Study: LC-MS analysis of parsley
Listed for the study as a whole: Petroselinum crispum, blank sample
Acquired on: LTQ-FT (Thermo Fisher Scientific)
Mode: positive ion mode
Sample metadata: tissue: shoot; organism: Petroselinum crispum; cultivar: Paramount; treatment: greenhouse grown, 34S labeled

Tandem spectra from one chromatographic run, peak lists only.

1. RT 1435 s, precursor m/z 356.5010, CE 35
224.8900 (951) 227.0468 (1457) 234.2025 (1444) 310.1819 (1490) 315.0536 (3252) 320.2079 (1030) 321.2139 (1240) 332.9302 (1238) 338.3006 (9999) 339.1455 (2768)

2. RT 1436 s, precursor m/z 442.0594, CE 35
132.0911 (2467) 275.0909 (1361) 299.0645 (2440) 324.0804 (3879) 325.9346 (1415) 341.2354 (3374) 396.1267 (2268) 406.8603 (1487) 410.0348 (1348) 424.3779 (9999)

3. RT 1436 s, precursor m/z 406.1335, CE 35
180.0068 (1323) 181.0984 (2676) 227.0371 (9999) 244.0916 (781) 288.0107 (920) 359.9036 (1210) 361.2065 (1477) 362.0608 (1108) 362.9193 (613) 388.2301 (2276)

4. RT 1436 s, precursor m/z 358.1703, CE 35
151.1422 (3059) 178.0569 (1786) 196.0979 (7118) 208.7907 (1119) 270.0513 (809) 272.2604 (1459) 294.7592 (1405) 312.2943 (1316) 314.0833 (1041) 340.2386 (9999)

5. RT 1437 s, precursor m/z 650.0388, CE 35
233.2534 (7841) 365.8706 (7226) 367.1188 (4450) 384.0615 (6772) 447.0881 (9999) 587.9416 (8134) 603.9586 (9984)

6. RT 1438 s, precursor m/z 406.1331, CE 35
180.0096 (1001) 181.0530 (1021) 226.1473 (1034) 227.1434 (9999) 244.0600 (2837) 275.1724 (1377) 358.2790 (1424) 360.1784 (1233) 361.6755 (1051) 388.2009 (3684)

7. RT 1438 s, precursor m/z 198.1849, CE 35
68.9828 (5620) 80.9272 (7963) 82.9685 (9159) 93.0242 (4797) 94.9726 (6313) 96.9968 (9999) 106.9825 (6347) 110.9554 (5014) 121.0427 (5800) 180.0169 (8730)

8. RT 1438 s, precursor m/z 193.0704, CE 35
117.0181 (402) 128.9690 (335) 135.0159 (343) 146.8359 (5439) 156.9184 (1209) 163.0110 (1110) 164.8939 (1302) 170.0165 (9999) 175.0077 (2954) 176.1091 (587)

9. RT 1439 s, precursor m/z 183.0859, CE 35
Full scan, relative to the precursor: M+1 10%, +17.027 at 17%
98.9852 (291) 110.9322 (327) 128.9126 (992) 137.0625 (212) 141.9154 (1660) 146.9458 (5786) 164.9361 (9999) 166.0193 (765)

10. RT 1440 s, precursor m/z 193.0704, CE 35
128.9139 (348) 136.9870 (322) 146.9255 (3667) 150.9514 (251) 156.9571 (1049) 162.9566 (449) 164.9510 (561) 170.0570 (9999) 174.9578 (2110) 175.9866 (422)

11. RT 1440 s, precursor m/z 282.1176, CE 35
199.8796 (5698) 222.2241 (1661) 235.8737 (4882) 236.9984 (4780) 241.1504 (1455) 246.0325 (3012) 264.0997 (9999) 265.1592 (7343) 265.9875 (7704) 272.8556 (2055)

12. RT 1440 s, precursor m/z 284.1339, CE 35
108.8703 (1393) 135.0628 (1774) 151.9713 (3044) 180.0773 (1711) 238.1434 (2551) 247.2246 (2568) 248.3049 (6093) 248.9745 (9999) 267.1049 (1286) 269.9685 (1670)

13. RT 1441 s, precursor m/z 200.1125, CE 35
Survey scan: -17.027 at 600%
126.0346 (638) 136.0513 (781) 152.0447 (1008) 154.0354 (2116) 156.0207 (1068) 158.9121 (3728) 164.0761 (1363) 172.1182 (1256) 181.9552 (9999) 182.9707 (4729)

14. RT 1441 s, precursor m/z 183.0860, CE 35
68.9408 (324) 98.9524 (286) 110.9048 (314) 128.9177 (1078) 146.9748 (5883) 164.9330 (9999) 165.9654 (544)

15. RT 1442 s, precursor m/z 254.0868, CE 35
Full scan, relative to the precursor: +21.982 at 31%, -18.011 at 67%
191.9910 (845) 194.1492 (1100) 195.1357 (870) 206.1425 (1472) 208.0979 (1670) 210.1377 (2973) 218.1704 (4633) 218.8924 (8056) 236.0235 (9999) 236.8427 (9940)

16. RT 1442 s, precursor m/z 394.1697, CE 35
179.0591 (3708) 196.9631 (9999) 276.1533 (1817) 303.8243 (1769) 314.1438 (2214) 331.8008 (1664) 334.8899 (1623) 348.1799 (2363) 349.9089 (8456) 377.1687 (2062)

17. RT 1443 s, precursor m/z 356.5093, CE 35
177.0797 (923) 194.1232 (665) 227.1061 (1119) 257.8440 (598) 267.0204 (599) 311.1389 (1359) 315.3283 (882) 321.2462 (1006) 338.2690 (9999) 339.1359 (673)

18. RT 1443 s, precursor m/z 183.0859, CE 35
68.9420 (353) 99.0370 (255) 110.9078 (323) 129.0413 (890) 137.0708 (294) 141.9111 (1725) 146.9793 (5844) 164.9788 (9999) 166.0066 (981)

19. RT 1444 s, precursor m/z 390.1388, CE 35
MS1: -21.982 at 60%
191.9798 (324) 210.0512 (1769) 228.1278 (1418) 328.1457 (350) 372.1460 (9999)

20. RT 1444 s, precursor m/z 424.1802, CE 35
167.0177 (385) 172.9415 (1041) 177.0392 (709) 208.9933 (1079) 227.0027 (9999) 262.0241 (3237) 306.0534 (270) 406.1282 (311)

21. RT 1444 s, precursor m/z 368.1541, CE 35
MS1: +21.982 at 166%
132.0188 (9999) 170.0275 (2905) 187.8291 (4538) 206.1538 (7734) 220.1008 (1589) 308.2891 (1726) 322.2792 (4260) 324.0567 (4648) 350.1178 (6254) 351.2542 (2491)

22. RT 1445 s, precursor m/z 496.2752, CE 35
311.7632 (2446) 317.1092 (1913) 328.2471 (1983) 333.9111 (2419) 335.3699 (6015) 346.7368 (2663) 378.2159 (3203) 433.5033 (1803) 436.1367 (1711) 477.9368 (9999)

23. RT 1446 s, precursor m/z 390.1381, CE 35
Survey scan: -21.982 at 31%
148.0876 (210) 191.9946 (469) 209.9957 (1974) 228.0551 (1483) 328.1966 (360) 372.1834 (9999)

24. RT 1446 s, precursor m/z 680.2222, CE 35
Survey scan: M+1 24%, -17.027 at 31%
298.8730 (3523) 306.8997 (1379) 338.8224 (1500) 364.9868 (3132) 470.8573 (3628) 473.0012 (2812) 555.9086 (1526) 561.7061 (1512) 662.4003 (9999) 663.0469 (1387)

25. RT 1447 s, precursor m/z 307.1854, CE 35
129.9665 (1705) 131.9436 (1016) 163.9671 (2641) 176.1165 (9999) 260.8999 (3423) 265.7286 (3354) 275.7228 (680) 279.0580 (644) 289.1279 (5707) 298.3062 (951)

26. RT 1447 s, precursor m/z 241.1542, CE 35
83.8858 (2125) 98.0255 (389) 128.0162 (2976) 143.9956 (1356) 157.9882 (228) 168.0932 (282) 195.0659 (219) 196.0252 (9999) 213.1731 (485) 223.0711 (1075)

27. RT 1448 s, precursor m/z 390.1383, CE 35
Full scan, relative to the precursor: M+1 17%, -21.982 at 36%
192.0443 (459) 210.0829 (1786) 228.0236 (1533) 328.2020 (427) 372.1536 (9999)

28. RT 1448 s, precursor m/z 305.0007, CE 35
142.0441 (505) 142.9539 (269) 203.0327 (302) 258.9979 (818) 262.7755 (282) 263.8404 (9999) 276.8476 (281) 281.8576 (612) 286.2582 (809) 287.2003 (1161)

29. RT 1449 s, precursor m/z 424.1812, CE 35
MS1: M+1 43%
167.0032 (680) 172.9269 (965) 177.0588 (791) 209.1170 (1556) 227.1111 (9999) 261.9987 (3615) 305.9293 (1354) 333.9945 (449) 406.1392 (485)

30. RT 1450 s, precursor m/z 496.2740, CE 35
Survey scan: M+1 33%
236.8537 (1101) 312.2099 (1255) 315.7114 (1327) 316.8661 (886) 334.0703 (3127) 367.9882 (974) 378.0711 (3833) 449.7702 (1237) 451.7270 (913) 477.8920 (9999)

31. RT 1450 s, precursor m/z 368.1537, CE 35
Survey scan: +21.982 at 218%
132.0106 (9999) 149.1785 (1299) 188.0256 (4353) 206.1007 (2741) 238.9065 (1242) 268.2033 (1278) 323.1714 (1297) 340.3592 (2553) 350.0625 (4287) 351.2013 (1311)

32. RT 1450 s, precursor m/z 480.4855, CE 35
282.1929 (3996) 300.0974 (3899) 318.1163 (5585) 362.1172 (3508) 396.2876 (1299) 434.1154 (1511) 435.1072 (2381) 444.0388 (1235) 462.1356 (9999) 463.2159 (1224)

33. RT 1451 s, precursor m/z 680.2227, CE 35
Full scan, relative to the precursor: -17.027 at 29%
298.8511 (4162) 307.0529 (4170) 338.7810 (3174) 364.8309 (3840) 437.1636 (3093) 460.7834 (4174) 513.0112 (4282) 633.6490 (2527) 644.2659 (5761) 662.3104 (9999)

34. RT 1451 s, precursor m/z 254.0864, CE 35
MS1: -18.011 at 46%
194.1019 (825) 206.0387 (654) 208.0137 (2284) 209.0234 (521) 210.0515 (1437) 218.2541 (2106) 218.9556 (6469) 226.1811 (557) 236.1085 (4616) 236.7489 (9999)

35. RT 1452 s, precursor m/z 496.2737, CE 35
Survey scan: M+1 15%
167.0571 (1030) 236.7980 (873) 312.1966 (1155) 315.6831 (2091) 334.1229 (2497) 347.2158 (1189) 358.3187 (790) 377.9421 (945) 478.0995 (9999) 487.2617 (940)

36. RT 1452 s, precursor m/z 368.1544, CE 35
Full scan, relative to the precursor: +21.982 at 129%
132.0450 (9999) 155.9272 (981) 170.1614 (1062) 206.0259 (2666) 236.0721 (827) 236.9420 (843) 252.1337 (1020) 327.1887 (953) 350.0673 (4113) 358.9466 (998)

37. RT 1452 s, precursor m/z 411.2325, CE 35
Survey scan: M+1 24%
131.8927 (2981) 133.0120 (2170) 249.1176 (4099) 280.0753 (9999) 291.9328 (2149) 292.9434 (6030) 352.3738 (1389) 366.9631 (1803) 392.8879 (2311) 395.9975 (1417)

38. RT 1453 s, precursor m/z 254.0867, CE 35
165.1090 (751) 176.0349 (736) 195.1555 (513) 205.9552 (1048) 208.2038 (1788) 210.1149 (1919) 218.8472 (9584) 226.1205 (932) 236.1741 (9018) 236.9443 (9999)

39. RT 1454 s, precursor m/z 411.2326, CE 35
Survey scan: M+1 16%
249.0717 (1587) 263.9535 (1189) 280.0269 (9999) 285.7565 (888) 293.0517 (4707) 335.9958 (1942) 347.9425 (1110) 352.2914 (3401) 366.9739 (2185) 393.2232 (4382)

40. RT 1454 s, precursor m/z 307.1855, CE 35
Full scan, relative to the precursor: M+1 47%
130.0414 (380) 132.1204 (1000) 164.1656 (861) 176.0954 (9999) 261.0794 (488) 289.0695 (1402)

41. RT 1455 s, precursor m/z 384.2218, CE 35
132.0150 (9999) 136.1278 (262) 253.1434 (383) 254.9662 (326) 264.1255 (205) 282.0571 (319) 337.8606 (233) 349.2915 (206) 366.4389 (1611)

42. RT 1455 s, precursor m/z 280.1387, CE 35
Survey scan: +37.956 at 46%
100.0357 (2859) 118.0318 (9999) 204.1210 (614) 205.9264 (608) 221.0742 (6493) 234.1515 (491) 249.0294 (1640) 261.8659 (1686) 263.1136 (548) 265.0407 (715)

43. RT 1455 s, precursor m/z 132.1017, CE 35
85.9556 (9999)

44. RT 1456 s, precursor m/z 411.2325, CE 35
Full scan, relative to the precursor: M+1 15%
131.9146 (1221) 249.2125 (6352) 270.9982 (1742) 280.0903 (9999) 292.9318 (4035) 323.0842 (1687) 337.1939 (1078) 352.0750 (2499) 380.8648 (1114) 393.1593 (3652)

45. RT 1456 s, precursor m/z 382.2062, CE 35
131.9945 (9999) 366.2406 (518)

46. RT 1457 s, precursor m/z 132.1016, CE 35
85.9473 (9999)

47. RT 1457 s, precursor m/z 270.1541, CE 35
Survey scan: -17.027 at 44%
123.9641 (595) 127.8494 (586) 138.1039 (3029) 153.0181 (1582) 154.1089 (770) 172.0123 (4023) 224.1403 (1074) 229.1208 (691) 252.0300 (9999) 253.0050 (6703)

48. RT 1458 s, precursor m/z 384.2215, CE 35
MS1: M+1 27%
132.0192 (9999) 366.0888 (300)

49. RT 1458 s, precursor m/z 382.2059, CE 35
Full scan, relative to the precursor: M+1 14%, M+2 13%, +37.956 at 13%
131.9801 (9999) 154.8995 (201) 220.2063 (324) 234.9919 (759) 249.8062 (317) 252.9599 (1526) 335.9509 (312) 337.9360 (201) 346.8134 (717) 364.1509 (1451)

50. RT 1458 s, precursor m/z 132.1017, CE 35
85.9344 (9999)

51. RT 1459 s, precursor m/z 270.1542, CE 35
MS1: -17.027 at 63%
138.0251 (4646) 153.9687 (750) 158.1042 (641) 171.9695 (9999) 192.2080 (770) 227.9193 (668) 228.9747 (804) 239.0740 (657) 252.1248 (9779) 253.0663 (7489)

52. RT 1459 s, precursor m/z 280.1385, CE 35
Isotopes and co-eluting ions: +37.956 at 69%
99.8940 (3261) 115.0336 (568) 118.0484 (9999) 128.1481 (806) 129.9439 (601) 221.0918 (8861) 224.0357 (1428) 249.1467 (3232) 262.9108 (627) 265.1249 (1157)

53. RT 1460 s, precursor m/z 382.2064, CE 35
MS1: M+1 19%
132.0889 (9999) 217.9195 (328) 220.2252 (299) 235.2033 (315) 253.1069 (1518) 328.9377 (296) 364.2702 (792) 372.9372 (214)

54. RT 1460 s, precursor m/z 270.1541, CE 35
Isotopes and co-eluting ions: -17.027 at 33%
108.9726 (1025) 127.9908 (984) 138.0947 (4194) 152.9581 (1119) 154.0107 (1859) 171.9721 (8554) 224.1006 (1457) 242.1127 (1181) 252.1200 (8593) 252.9795 (9999)

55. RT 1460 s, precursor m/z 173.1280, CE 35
110.9848 (1771) 112.9612 (1748) 116.8837 (1315) 127.0580 (3423) 129.1194 (2790) 131.8440 (5693) 144.9585 (9999) 152.9877 (1236) 154.9677 (9272) 155.8924 (1688)

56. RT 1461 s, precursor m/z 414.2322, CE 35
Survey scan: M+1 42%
120.9570 (307) 132.0625 (9999) 234.0769 (227) 251.9744 (1263) 283.1777 (1135) 396.2363 (800)

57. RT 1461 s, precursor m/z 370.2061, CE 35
132.0358 (9999) 208.1021 (690) 239.1757 (898) 325.2245 (388) 326.2311 (290) 352.1958 (617) 353.1306 (526) 361.8607 (259)

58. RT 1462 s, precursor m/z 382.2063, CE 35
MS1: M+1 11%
132.0868 (9999) 235.0056 (231) 253.0976 (751)

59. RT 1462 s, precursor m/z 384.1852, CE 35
131.9973 (9999) 253.1325 (213)

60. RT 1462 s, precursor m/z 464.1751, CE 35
152.0132 (200) 170.0655 (575) 314.1849 (843) 332.1523 (9999) 446.3017 (661)

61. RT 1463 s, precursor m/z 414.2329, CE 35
121.0211 (519) 132.0019 (9999) 146.0140 (331) 163.9890 (229) 252.1473 (1297) 258.1015 (235) 264.9330 (239) 283.1989 (340) 395.4073 (302) 396.2088 (229)

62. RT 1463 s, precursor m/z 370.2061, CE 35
131.9473 (9999) 208.1089 (745) 239.1346 (495) 327.0890 (283) 328.0909 (293) 335.0255 (268) 342.1106 (381) 352.2920 (1396)

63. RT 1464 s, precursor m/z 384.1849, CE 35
131.9962 (9999) 133.0326 (285)

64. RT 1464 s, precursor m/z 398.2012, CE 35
131.9144 (9999) 212.9973 (352) 217.9788 (227) 236.0609 (690) 310.0206 (319) 380.2370 (623)

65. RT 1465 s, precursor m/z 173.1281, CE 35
84.9227 (2384) 101.0193 (1698) 117.0173 (2262) 127.0153 (4179) 128.9586 (4279) 131.1243 (3071) 131.9757 (2214) 141.0464 (2013) 145.0253 (5414) 155.0592 (9999)

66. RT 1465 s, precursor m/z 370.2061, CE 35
131.9774 (9999) 133.8830 (253) 208.0761 (763) 239.0469 (314) 311.0995 (219) 351.7165 (275) 352.3461 (827)

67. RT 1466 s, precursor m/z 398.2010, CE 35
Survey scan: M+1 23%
131.9825 (9999) 165.0713 (205) 217.8394 (272) 236.1821 (510) 309.8588 (530) 361.8784 (276)

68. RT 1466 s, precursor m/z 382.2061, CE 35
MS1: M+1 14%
132.0195 (9999) 133.1333 (511)

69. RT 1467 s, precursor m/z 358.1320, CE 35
106.9400 (309) 151.0071 (416) 179.0735 (2082) 196.0072 (9999) 226.9047 (924) 340.3072 (1094)

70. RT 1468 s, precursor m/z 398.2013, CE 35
131.9808 (9999) 214.0832 (243) 236.1389 (997) 266.8231 (225) 379.9378 (654) 381.0858 (259)

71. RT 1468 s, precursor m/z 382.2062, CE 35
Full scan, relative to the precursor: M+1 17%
132.0007 (9999) 132.9636 (7045) 245.2540 (290) 311.2547 (239) 336.9888 (383) 365.1367 (1149) 366.2397 (403)

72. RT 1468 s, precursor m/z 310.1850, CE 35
130.0827 (499) 132.0583 (9999) 164.0010 (3064) 181.0144 (9189) 235.1268 (1745) 250.8830 (565) 263.9522 (704) 274.1005 (486) 291.9993 (4094) 300.9871 (582)

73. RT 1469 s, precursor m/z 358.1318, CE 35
106.9772 (264) 151.0284 (756) 178.9903 (2270) 196.0056 (9999) 227.0235 (958) 340.1715 (1693)

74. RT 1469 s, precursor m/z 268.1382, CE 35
88.8828 (8481) 136.0708 (1141) 151.9961 (734) 169.9412 (4004) 181.9219 (662) 222.0560 (1312) 233.1075 (1405) 250.0217 (9999) 250.8400 (8730) 258.9857 (1471)

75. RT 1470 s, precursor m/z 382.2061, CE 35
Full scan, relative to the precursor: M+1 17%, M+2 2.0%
131.9864 (9999) 133.0272 (7367) 202.9205 (300) 237.1624 (275) 245.0681 (449) 252.2513 (258) 263.0969 (359) 322.9421 (232) 336.9120 (407) 365.1322 (697)

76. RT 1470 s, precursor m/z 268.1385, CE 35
88.9575 (9999) 136.0444 (2654) 169.9146 (5107) 212.0860 (1009) 222.0223 (1191) 233.0940 (1898) 236.2113 (644) 240.1741 (1154) 250.1523 (9696) 250.9532 (8261)

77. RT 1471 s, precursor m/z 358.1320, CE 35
106.9747 (208) 150.9886 (1504) 179.0317 (2632) 196.0374 (9999) 227.0399 (774) 312.2886 (302) 322.1940 (329) 340.2455 (1931)

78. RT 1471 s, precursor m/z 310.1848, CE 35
132.0568 (9999) 163.9467 (2571) 180.9196 (8393) 204.0384 (257) 235.0463 (1927) 250.8269 (616) 265.1398 (258) 292.0311 (3364) 293.0617 (487) 300.9529 (691)

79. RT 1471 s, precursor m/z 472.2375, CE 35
160.8618 (6215) 178.9703 (4819) 264.1349 (2702) 292.2198 (2223) 294.9062 (3676) 322.8336 (2170) 323.8918 (2778) 342.0491 (3935) 403.6525 (1806) 454.1382 (9999)

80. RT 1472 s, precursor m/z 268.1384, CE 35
88.9889 (9999) 135.9445 (2832) 136.9902 (623) 139.8937 (467) 151.0258 (620) 170.0767 (4282) 181.9645 (1228) 197.0222 (360) 232.1337 (3073) 233.0554 (2025)

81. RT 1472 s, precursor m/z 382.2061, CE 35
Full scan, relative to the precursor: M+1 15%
131.9749 (9999) 132.9904 (6166) 221.2481 (313) 245.1167 (367) 263.0516 (693) 337.0151 (305) 347.2871 (296) 355.0811 (240) 365.0259 (1276) 366.0407 (545)

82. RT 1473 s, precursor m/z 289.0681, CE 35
129.9791 (1346) 142.0535 (1345) 171.0894 (1721) 203.0695 (1297) 204.1348 (1385) 229.1542 (2068) 242.9056 (2488) 245.0625 (1333) 270.2446 (3188) 271.0536 (9999)

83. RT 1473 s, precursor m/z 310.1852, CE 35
132.0063 (9999) 147.9747 (374) 163.9659 (2333) 180.9826 (9438) 235.0097 (2124) 265.3284 (372) 274.0164 (408) 292.0600 (3618) 293.0275 (690) 301.1768 (445)

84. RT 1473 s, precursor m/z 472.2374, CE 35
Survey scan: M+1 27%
161.0260 (3391) 178.9740 (3869) 264.1603 (2746) 276.9120 (2418) 295.1024 (2863) 323.1588 (4191) 341.1245 (4892) 341.9538 (2040) 436.0506 (2759) 454.1628 (9999)

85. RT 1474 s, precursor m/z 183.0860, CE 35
68.9407 (425) 99.0072 (251) 110.9113 (275) 128.9057 (1053) 137.1505 (305) 141.8261 (1543) 147.0590 (5952) 164.9432 (9999) 165.9771 (871)

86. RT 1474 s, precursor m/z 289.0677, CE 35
126.8723 (1772) 141.9738 (1439) 171.1077 (1686) 185.0288 (1454) 231.1283 (1238) 242.0899 (1312) 243.1832 (2171) 245.1163 (1427) 270.0452 (1387) 271.1555 (9999)

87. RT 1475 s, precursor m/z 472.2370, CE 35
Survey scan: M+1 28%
161.0673 (6235) 173.9882 (2219) 178.9686 (2832) 252.1881 (1781) 263.9964 (4433) 310.2595 (2385) 384.0179 (2478) 424.1346 (2003) 454.1722 (9999) 455.2920 (1846)

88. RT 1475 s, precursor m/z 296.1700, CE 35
117.0346 (1503) 132.0005 (1428) 208.8645 (1260) 210.0273 (5458) 249.8865 (6850) 251.1253 (4609) 252.1256 (1306) 254.1093 (2180) 278.1523 (9999) 278.9649 (4433)

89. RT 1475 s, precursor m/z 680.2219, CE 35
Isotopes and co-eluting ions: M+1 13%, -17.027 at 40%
298.7024 (8432) 322.9996 (6489) 364.3892 (8857) 365.0467 (4184) 473.0135 (3408) 496.2186 (4121) 530.4068 (5703) 644.9919 (6684) 662.5133 (9999) 663.3859 (4904)

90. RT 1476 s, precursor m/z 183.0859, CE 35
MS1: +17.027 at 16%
68.9956 (377) 98.9803 (240) 110.9177 (303) 128.9078 (1019) 135.8729 (217) 137.0134 (495) 141.9850 (1371) 146.9148 (5546) 164.9622 (9999) 166.0678 (1477)

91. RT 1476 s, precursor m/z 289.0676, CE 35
142.0340 (2342) 170.9847 (5107) 175.0681 (1208) 224.9668 (2457) 227.0303 (1243) 229.1420 (1969) 240.9691 (1557) 253.0797 (1367) 270.1549 (1560) 271.0931 (9999)

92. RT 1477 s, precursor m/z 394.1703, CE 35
178.9535 (6415) 197.0625 (9999) 214.1414 (3918) 232.1528 (8300) 263.0207 (3161) 350.0131 (4135) 352.9707 (2676) 358.3667 (5507) 364.1638 (3606) 375.9462 (4978)

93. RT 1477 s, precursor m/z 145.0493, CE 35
98.9785 (2483) 126.9187 (9999)

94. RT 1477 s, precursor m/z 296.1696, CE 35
132.1194 (895) 167.0726 (801) 209.9455 (5854) 235.8580 (781) 250.1058 (2248) 251.1229 (4970) 254.9946 (3000) 278.1752 (9999) 279.1207 (3796) 279.9590 (705)

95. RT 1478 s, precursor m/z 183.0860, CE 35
68.9500 (369) 98.8600 (253) 110.9110 (229) 128.9765 (888) 136.0131 (334) 137.0592 (745) 141.9928 (1633) 146.9502 (5278) 164.9349 (9999) 165.9801 (2203)

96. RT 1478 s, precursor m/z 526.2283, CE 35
183.0399 (3515) 364.1782 (5180) 378.8774 (4560) 394.3122 (7343) 395.0333 (5019) 408.0371 (3825) 411.3304 (3674) 460.4565 (5546) 507.9379 (9999) 508.8040 (6132)

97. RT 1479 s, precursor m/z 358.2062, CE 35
133.0806 (354) 151.0922 (9999) 196.0241 (1017) 226.0680 (226) 294.8149 (301) 312.8385 (1852) 340.2480 (829)

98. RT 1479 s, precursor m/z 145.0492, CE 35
98.9384 (2600) 126.8929 (9999)

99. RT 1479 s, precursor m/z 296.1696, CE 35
131.9504 (1422) 150.1614 (1074) 155.9592 (1096) 210.0554 (5336) 250.0259 (2398) 251.1342 (5771) 255.0774 (2363) 261.1867 (1909) 278.1244 (9999) 279.1308 (4523)

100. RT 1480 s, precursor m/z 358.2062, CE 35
133.1086 (215) 150.9879 (9999) 196.0079 (936) 226.0941 (223) 294.9487 (203) 312.9225 (1590) 340.3549 (772)

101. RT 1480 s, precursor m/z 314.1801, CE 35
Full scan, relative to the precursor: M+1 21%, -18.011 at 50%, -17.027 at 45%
132.0945 (1592) 134.1701 (766) 135.0839 (1324) 152.0756 (639) 261.0393 (729) 268.1492 (818) 272.0108 (697) 279.1025 (2995) 295.8924 (2439) 296.6926 (9999)

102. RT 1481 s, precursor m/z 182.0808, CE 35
136.0138 (2390) 164.9723 (9999)

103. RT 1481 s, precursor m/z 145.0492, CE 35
98.9093 (2453) 126.8577 (9999)

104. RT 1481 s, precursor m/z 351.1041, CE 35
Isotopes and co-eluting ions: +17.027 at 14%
112.9077 (444) 139.0483 (613) 243.1853 (597) 256.0182 (510) 288.9286 (1538) 303.1173 (407) 305.0639 (693) 306.9920 (678) 315.1520 (472) 333.2098 (9999)

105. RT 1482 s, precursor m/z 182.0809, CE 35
135.9700 (2441) 164.9761 (9999)

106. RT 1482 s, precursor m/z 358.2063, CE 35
133.0316 (330) 151.0893 (9999) 195.9697 (580) 312.9857 (1566) 340.1664 (448)

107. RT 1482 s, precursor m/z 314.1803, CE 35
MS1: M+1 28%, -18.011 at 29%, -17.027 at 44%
131.9886 (1687) 134.9461 (1999) 182.0432 (1074) 217.1727 (792) 269.0816 (967) 271.1455 (672) 278.8826 (3967) 286.3337 (2048) 296.2599 (9999) 297.1473 (4992)

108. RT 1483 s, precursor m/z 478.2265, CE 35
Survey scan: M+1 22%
136.0866 (240) 146.9671 (252) 164.9668 (1537) 182.0714 (9999) 296.9659 (319) 316.0209 (253) 459.9276 (390)

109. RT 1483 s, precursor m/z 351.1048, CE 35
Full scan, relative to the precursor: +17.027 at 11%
127.0050 (494) 191.0619 (320) 254.8182 (210) 256.2628 (320) 262.9333 (369) 273.2113 (218) 289.0376 (1230) 305.0994 (510) 307.0972 (428) 333.2276 (9999)

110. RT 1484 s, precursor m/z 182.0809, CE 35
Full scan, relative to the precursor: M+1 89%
136.0120 (2539) 164.9502 (9999)

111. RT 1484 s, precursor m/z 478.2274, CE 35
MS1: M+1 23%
136.0261 (404) 146.9796 (293) 165.0232 (1378) 182.0224 (9999) 296.7267 (419) 460.1903 (275)

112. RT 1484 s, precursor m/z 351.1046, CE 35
189.1584 (301) 256.1077 (558) 289.1589 (953) 291.0379 (276) 293.3074 (328) 305.1066 (468) 318.9586 (538) 330.9562 (391) 333.0843 (9999)

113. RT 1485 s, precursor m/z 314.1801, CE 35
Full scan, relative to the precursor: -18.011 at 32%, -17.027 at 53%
131.9647 (2019) 134.9557 (2812) 180.1365 (1032) 181.9788 (1742) 269.0599 (923) 279.0713 (2929) 296.0110 (7587) 296.8211 (9999) 301.7623 (971) 307.7847 (1306)

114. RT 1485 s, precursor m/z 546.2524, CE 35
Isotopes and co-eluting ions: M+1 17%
165.0555 (1335) 166.9981 (269) 182.0196 (9999) 236.9719 (609) 344.1589 (340) 384.1180 (406) 510.0047 (288) 527.9046 (3979) 528.6864 (516)

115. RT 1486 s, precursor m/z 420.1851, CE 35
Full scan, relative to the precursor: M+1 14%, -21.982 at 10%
136.0421 (648) 165.0473 (1606) 182.0052 (9999)

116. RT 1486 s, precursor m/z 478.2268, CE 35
136.0241 (375) 147.0739 (647) 164.9950 (1857) 182.0756 (9999) 296.6887 (231) 460.1848 (202)

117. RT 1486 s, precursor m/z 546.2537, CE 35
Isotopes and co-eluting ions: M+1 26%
165.0564 (969) 182.1216 (9999) 236.8031 (500) 364.9579 (451) 366.0119 (308) 527.8813 (3974)

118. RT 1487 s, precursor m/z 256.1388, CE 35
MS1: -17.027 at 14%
124.1376 (1295) 130.1347 (3027) 196.2240 (1910) 210.1094 (6562) 212.0599 (1161) 214.8671 (1809) 228.1193 (1345) 235.9791 (892) 238.1478 (9999) 239.1190 (3938)
